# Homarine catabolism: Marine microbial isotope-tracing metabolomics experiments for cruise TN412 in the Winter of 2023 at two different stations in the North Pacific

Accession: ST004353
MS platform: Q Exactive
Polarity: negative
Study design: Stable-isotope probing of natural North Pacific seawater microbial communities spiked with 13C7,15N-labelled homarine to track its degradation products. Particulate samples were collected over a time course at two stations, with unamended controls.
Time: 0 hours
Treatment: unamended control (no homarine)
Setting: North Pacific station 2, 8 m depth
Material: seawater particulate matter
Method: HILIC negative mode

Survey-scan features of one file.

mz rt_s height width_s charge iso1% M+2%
116.927 5 4.0e7 5 - - -
83.024 5 1.1e7 4 - - -
61.987 5 1.0e7 4 - - -
68.013 5 8.5e6 3 - - -
82.953 5 5.1e6 5 - - -
122.035 5 3.8e6 4 - - -
98.024 5 3.5e6 4 - - -
107.035 5 2.9e6 5 - - -
86.024 5 2.4e6 3 - - -
82.029 5 2.4e6 4 - - -
136.051 5 2.2e6 5 - - -
84.950 5 2.1e6 5 - - -
108.020 5 2.0e6 4 1 6 -
96.008 5 1.8e6 4 - - -
96.959 5 1.5e6 10 - - -
75.008 5 1.4e6 4 - - -
145.051 5 1.3e6 6 - - -
85.998 5 1.0e6 5 - - -
72.992 5 9.9e5 4 - - -
131.035 5 9.8e5 4 - - -
114.019 5 9.0e5 4 - - -
94.029 5 7.9e5 6 - - -
110.024 5 7.8e5 6 - - -
72.008 5 7.3e5 4 - - -
74.024 6 1.5e6 4 - - -
73.016 7 1.0e7 3 - - -
440.861 8 1.0e7 29 1 5 -
506.832 8 7.0e6 28 1 6 3
88.039 8 6.0e6 5 - - -
348.388 8 1.6e6 19 - - -
165.973 8 9.3e5 8 - - -
183.983 8 6.9e5 8 - - -
400.868 9 3.7e7 29 1 5 -
347.886 9 1.7e7 24 1 5 -
367.882 9 1.7e7 22 1 6 -
612.797 9 1.2e7 20 1 9 -
100.984 9 1.0e7 24 - - -
144.975 9 6.4e6 19 1 2 -
579.811 9 5.9e6 14 1 9 -
824.726 9 5.5e6 19 1 10 -
718.762 9 5.4e6 16 1 8 -
665.780 9 4.9e6 18 1 13 -
632.793 9 4.4e6 15 1 11 -
685.775 9 3.4e6 15 1 13 -
312.915 9 2.3e6 23 - - -
314.900 9 1.9e6 20 - - -
526.828 9 1.8e6 15 - - -
401.370 9 1.7e6 22 - - -
368.384 9 1.5e6 22 2 69 -
683.440 9 1.4e6 9 - - -
732.093 9 1.1e6 14 - - -
100.001 9 1.1e6 11 - - -
844.722 9 1.1e6 15 - - -
613.298 9 1.0e6 20 2 108 -
754.083 9 9.6e5 14 - - -
719.263 9 7.4e5 10 2 60 -
580.313 9 6.9e5 14 2 73 -
633.294 9 6.3e5 15 2 77 -
877.707 9 5.7e5 11 - - -
739.259 9 4.8e5 17 - - -
559.815 9 5.3e6 19 1 7 -
206.950 9 2.8e6 28 - - -
738.758 9 2.4e6 16 - - -
771.744 9 1.9e6 14 - - -
654.788 9 1.4e6 16 1 17 -
791.740 9 1.3e6 15 - - -
789.404 9 7.5e5 9 - - -
802.739 9 7.4e5 16 - - -
546.825 10 3.2e6 30 - - -
453.850 10 1.9e6 19 - - -
767.415 10 8.1e5 15 - - -
560.316 10 6.0e5 20 2 63 -
838.057 10 5.3e5 12 - - -
484.851 11 1.1e6 25 - - -
80.964 11 7.1e5 17 - - -
696.775 11 7.0e5 16 - - -
686.277 11 6.2e5 15 - - -
80.011 12 1.9e6 26 - - -
601.806 12 6.5e5 18 - - -
707.771 12 5.2e5 17 - - -
590.815 12 5.2e5 16 - - -
61.987 13 1.9e6 12 - - -
255.233 13 6.5e5 133 - - -
145.983 15 1.1e6 54 - - -
61.996 17 6.1e5 601 - - -
61.995 19 5.8e6 625 - - -
61.001 19 5.2e5 58 - - -
107.036 23 1.1e6 8 - - -
82.040 24 8.0e5 9 - - -
92.024 24 5.0e5 18 - - -
106.040 25 7.5e6 20 - - -
107.035 25 1.3e6 17 - - -
91.029 25 1.1e6 20 - - -
132.056 25 7.9e5 20 - - -
120.056 25 5.1e5 20 - - -
61.987 29 1.9e6 44 - - -
83.024 29 1.5e6 18 - - -
109.040 29 1.1e6 19 - - -
80.011 37 1.7e6 57 - - -
132.056 66 9.2e5 24 - - -
82.040 66 8.1e5 9 - - -
61.987 69 2.0e6 12 - - -
83.024 70 1.7e6 16 1 3 -
109.040 70 1.2e6 18 - - -
279.164 79 5.8e5 18 1 15 -
265.148 80 1.0e6 15 1 16 -
144.975 82 6.0e5 47 - - -
61.987 86 2.1e6 12 - - -
293.176 89 5.2e5 12 1 18 -
83.024 91 2.0e6 10 - - -
223.020 92 6.5e5 6 - - -
105.045 94 7.3e5 12 - - -
81.045 95 6.7e5 20 - - -
61.017 97 5.6e5 4 - - -
157.123 99 1.7e6 7 1 10 -
65.013 103 1.5e6 19 - - -
82.040 103 1.5e6 6 - - -
83.024 104 2.6e6 17 - - -
107.035 104 2.4e6 20 - - -
92.024 104 1.2e6 19 1 4 -
121.051 104 8.1e5 19 1 8 -
68.013 104 7.0e5 18 - - -
136.051 104 7.0e5 16 - - -
82.029 104 5.9e5 16 - - -
147.067 104 4.9e5 18 - - -
150.066 104 4.9e5 19 1 10 -
106.040 105 1.4e7 19 1 5 -
132.056 105 1.5e6 15 1 8 6
105.045 105 9.1e5 12 - - -
118.040 105 6.0e5 17 - - -
123.055 105 6.0e5 14 1 13 -
66.009 105 5.3e5 16 - - -
91.029 106 2.1e6 19 1 7 2
109.040 106 2.1e6 19 1 6 -
82.040 106 1.3e6 6 - - -
145.051 106 1.0e6 18 1 9 7
120.056 106 9.8e5 20 1 8 6
81.045 106 8.3e5 33 - - -
130.040 106 7.0e5 19 1 9 8
131.035 106 6.7e5 16 1 9 25
133.051 106 6.6e5 19 - - -
148.051 106 5.8e5 18 - - -
163.062 106 5.8e5 20 1 9 -
134.035 106 5.0e5 20 - - -
111.055 106 5.0e5 11 - - -
61.987 107 2.1e6 19 - - -
80.011 108 7.9e5 59 - - -
159.084 109 9.0e5 9 1 8 -
132.056 124 1.2e6 17 - - -
61.987 128 2.0e6 5 - - -
82.040 130 1.1e6 8 - - -
115.075 131 6.0e5 5 - - -
91.021 134 1.9e6 5 - - -
61.987 134 1.8e6 5 - - -
66.009 135 5.6e5 16 - - -
132.056 136 1.1e6 8 - - -
82.040 137 1.2e6 3 - - -
135.044 137 7.6e5 4 - - -
107.035 154 2.2e6 15 1 4 -
82.040 154 1.2e6 4 - - -
132.056 154 1.1e6 23 - - -
68.013 154 7.3e5 6 - - -
105.045 154 6.9e5 5 - - -
66.009 154 6.6e5 5 - - -
131.035 154 5.0e5 14 1 7 -
61.987 159 1.9e6 6 - - -
94.979 161 9.2e5 155 - - -
105.045 161 5.7e5 22 - - -
61.987 162 2.1e6 8 - - -
61.987 181 2.1e6 16 - - -
107.036 183 7.6e5 4 - - -
61.987 188 2.0e6 14 - - -
61.017 189 4.9e5 5 - - -
107.036 197 8.1e5 5 - - -
83.024 200 1.8e6 45 - - -
132.056 200 1.0e6 18 - - -
130.040 200 5.5e5 14 - - -
61.987 202 2.0e6 6 - - -
132.056 206 1.1e6 5 - - -
82.040 207 8.2e5 23 - - -
61.987 218 2.1e6 17 - - -
61.987 229 2.2e6 22 - - -
132.056 239 1.0e6 38 - - -
82.040 239 9.8e5 15 - - -
82.040 243 8.1e5 4 - - -
82.040 251 1.2e6 8 - - -
61.987 253 2.0e6 5 - - -
82.040 263 1.4e6 9 - - -
107.043 264 7.5e5 16 - - -
123.055 264 6.4e5 24 1 8 -
111.055 264 5.0e5 28 - - -
120.056 264 1.0e6 27 - - -
136.051 264 6.8e5 22 1 7 -
148.051 264 5.5e5 34 - - -
130.040 267 6.3e5 27 - - -
61.987 269 2.4e6 17 - - -
100.985 271 9.8e5 33 - - -
82.953 273 1.0e6 11 - - -
81.045 273 8.9e5 23 - - -
65.013 275 1.6e6 35 - - -
92.024 278 1.2e6 33 - - -
120.056 278 1.1e6 14 - - -
145.051 278 9.9e5 34 - - -
105.045 278 8.8e5 17 - - -
81.045 278 8.2e5 16 1 4 -
130.040 278 7.6e5 14 - - -
134.035 278 5.7e5 42 - - -
118.040 278 5.7e5 29 - - -
150.066 278 5.2e5 33 - - -
157.051 278 4.8e5 33 1 10 -
61.987 281 2.4e6 9 - - -
82.040 283 1.3e6 27 - - -
248.973 286 1.7e7 614 - - -
105.045 286 8.8e5 18 - - -
100.984 286 9.3e5 13 - - -
61.987 290 2.2e6 8 - - -
81.045 294 6.5e5 8 - - -
61.987 297 2.2e6 4 - - -
100.984 299 8.5e5 6 - - -
81.045 300 8.7e5 6 - - -
105.045 303 8.0e5 6 - - -
68.013 304 8.9e5 21 - - -
106.040 306 1.4e7 29 1 5 1
107.035 306 3.5e6 11 1 4 -
83.024 306 3.0e6 22 1 4 -
109.040 306 2.3e6 10 1 6 -
61.987 306 2.3e6 8 - - -
91.029 306 2.1e6 30 - - -
82.040 306 1.6e6 11 1 5 -
132.056 306 1.5e6 17 - - -
121.051 306 1.2e6 10 1 5 -
81.045 306 8.7e5 5 1 5 10
105.045 306 8.7e5 6 - - -
133.051 306 7.5e5 22 1 8 -
82.029 306 6.9e5 31 - - -
136.051 306 6.5e5 22 - - -
163.062 306 6.2e5 18 - - -
118.040 306 6.2e5 19 1 6 -
66.009 306 5.6e5 10 - - -
147.067 306 5.6e5 13 1 11 -
110.035 306 5.6e5 10 - - -
134.035 306 5.6e5 15 - - -
124.051 306 5.5e5 10 - - -
123.055 307 6.3e5 30 - - -
132.056 309 1.2e6 16 - - -
120.056 309 9.1e5 6 - - -
171.067 309 4.9e5 13 1 17 -
100.985 310 8.9e5 9 - - -
61.987 312 2.4e6 5 - - -
134.046 314 8.3e5 32 - - -
109.040 319 1.8e6 10 - - -
100.984 319 8.2e5 4 - - -
61.987 320 2.3e6 16 - - -
100.985 323 8.7e5 45 - - -
109.040 330 1.6e6 18 - - -
132.056 330 1.2e6 8 - - -
105.045 330 7.2e5 25 - - -
126.904 333 2.9e6 11 - - -
82.040 340 1.1e6 8 - - -
105.045 341 6.3e5 7 - - -
61.987 345 2.5e7 15 - - -
146.965 345 1.2e6 15 - - -
107.035 352 2.9e6 25 1 6 -
109.040 352 2.4e6 6 - - -
82.040 352 1.6e6 4 - - -
92.024 352 1.4e6 6 - - -
121.051 352 1.0e6 7 1 5 -
81.045 352 9.7e5 27 1 4 -
120.056 352 9.6e5 58 - - -
105.045 352 9.1e5 17 - - -
66.009 352 8.7e5 4 - - -
131.035 352 7.9e5 7 - - -
107.043 352 7.8e5 22 - - -
122.035 352 5.8e5 10 - - -
159.067 352 5.1e5 12 1 8 -
71.013 354 6.1e5 11 - - -
71.013 357 6.0e5 24 - - -
132.056 362 1.4e6 28 - - -
82.040 362 9.7e5 23 - - -
130.040 364 4.9e5 18 - - -
100.985 369 7.4e5 7 - - -
105.045 370 6.7e5 18 - - -
107.043 370 5.9e5 5 - - -
100.984 377 7.7e5 5 - - -
107.035 378 2.0e6 7 - - -
109.040 378 1.5e6 12 - - -
81.045 378 5.2e5 19 - - -
100.985 382 7.6e5 16 - - -
61.987 383 2.4e6 17 - - -
82.040 389 8.4e5 6 - - -
92.024 389 6.2e5 4 - - -
107.036 390 6.1e5 4 - - -
100.985 399 8.2e5 11 - - -
100.985 407 7.8e5 9 - - -
94.979 416 3.3e6 398 - - -
100.984 416 7.5e5 8 - - -
89.023 419 3.9e6 30 1 3 23
107.036 423 6.1e5 6 - - -
100.984 424 7.9e5 6 - - -
91.029 427 7.8e5 7 - - -
91.029 431 1.1e6 6 - - -
130.040 433 5.6e5 34 - - -
61.987 435 2.2e6 7 - - -
107.035 441 3.0e6 6 1 6 -
82.040 441 1.1e6 17 1 4 -
121.051 441 1.1e6 5 - - -
66.009 441 7.0e5 5 - - -
148.051 441 5.1e5 17 - - -
132.056 442 1.1e6 22 - - -
145.051 442 7.7e5 17 - - -
105.045 442 5.4e5 28 - - -
131.035 442 5.1e5 16 - - -
100.984 444 6.8e5 8 - - -
134.035 451 5.2e5 17 - - -
107.043 451 5.1e5 17 1 6 -
100.985 455 7.3e5 12 - - -
83.024 458 2.1e6 17 - - -
109.040 458 1.6e6 36 1 6 -
91.029 458 1.5e6 22 - - -
65.013 458 9.5e5 36 - - -
92.024 458 8.0e5 15 - - -
68.013 458 6.3e5 17 - - -
82.029 458 5.5e5 17 - - -
136.051 458 4.8e5 36 - - -
166.054 469 1.8e6 468 - - -
132.056 470 5.9e5 4 - - -
100.985 473 7.0e5 7 - - -
61.987 480 2.7e6 66 - - -
132.056 480 7.2e5 18 - - -
128.034 491 2.7e6 15 1 7 -
124.990 492 3.2e6 23 1 3 5
91.029 495 8.0e5 11 - - -
107.036 497 7.1e5 8 - - -
107.035 503 8.1e6 4 1 5 -
132.056 503 2.9e6 4 1 6 -
121.051 503 2.7e6 4 - - -
109.040 503 2.7e6 4 1 5 -
122.967 503 2.6e6 4 - - -
228.932 503 2.3e6 4 - - -
162.959 503 2.2e6 4 - - -
188.939 503 2.2e6 4 - - -
145.051 503 2.0e6 4 1 7 -
83.024 503 2.0e6 9 1 4 -
82.040 503 1.7e6 4 - - -
100.985 503 1.3e6 23 - - -
66.009 503 1.2e6 4 - - -
131.035 503 1.2e6 4 - - -
134.035 503 1.2e6 4 - - -
118.040 503 1.2e6 4 - - -
120.056 503 1.1e6 4 - - -
294.904 503 1.1e6 4 - - -
148.051 503 9.9e5 4 - - -
163.062 503 9.8e5 4 - - -
171.067 503 9.5e5 4 - - -
334.897 503 8.7e5 4 - - -
157.051 503 8.6e5 4 1 9 -
166.957 503 8.6e5 4 - - -
147.067 503 8.3e5 4 - - -
136.051 503 8.2e5 4 - - -
65.013 503 7.9e5 14 - - -
122.035 503 7.9e5 4 - - -
130.040 503 7.9e5 4 - - -
92.024 503 7.8e5 8 - - -
175.062 503 7.2e5 4 - - -
159.067 503 7.1e5 4 - - -
400.868 503 6.6e5 4 - - -
135.067 503 6.1e5 4 - - -
90.009 503 6.0e5 4 - - -
108.019 503 5.7e5 4 - - -
200.094 503 5.4e5 4 - - -
68.013 503 5.3e5 13 - - -
173.083 503 5.1e5 4 - - -
107.035 510 5.2e6 4 1 4 -
121.051 510 1.6e6 4 - - -
188.939 510 1.3e6 5 - - -
145.051 510 1.2e6 5 - - -
82.040 510 1.1e6 5 - - -
66.009 510 8.6e5 4 - - -
131.035 510 7.9e5 5 - - -
134.035 510 7.6e5 5 - - -
148.051 510 7.3e5 5 1 8 -
163.062 510 6.8e5 5 - - -
122.035 510 5.6e5 5 - - -
159.067 510 5.5e5 5 - - -
147.067 510 5.2e5 5 - - -
166.957 510 5.1e5 4 - - -
175.062 510 5.1e5 4 - - -
135.067 510 4.9e5 3 - - -
162.959 511 1.6e6 4 - - -
228.932 511 1.4e6 5 - - -
118.040 511 8.8e5 5 - - -
133.051 511 7.6e5 5 1 8 -
171.067 511 6.1e5 5 - - -
107.036 522 7.3e5 5 - - -
61.987 527 2.3e6 20 - - -
76.969 528 4.9e5 15 - - -
106.040 531 1.6e7 4 1 6 3
107.035 531 1.0e7 4 1 4 -
132.056 531 3.9e6 4 1 6 2
121.051 531 3.5e6 4 1 5 -
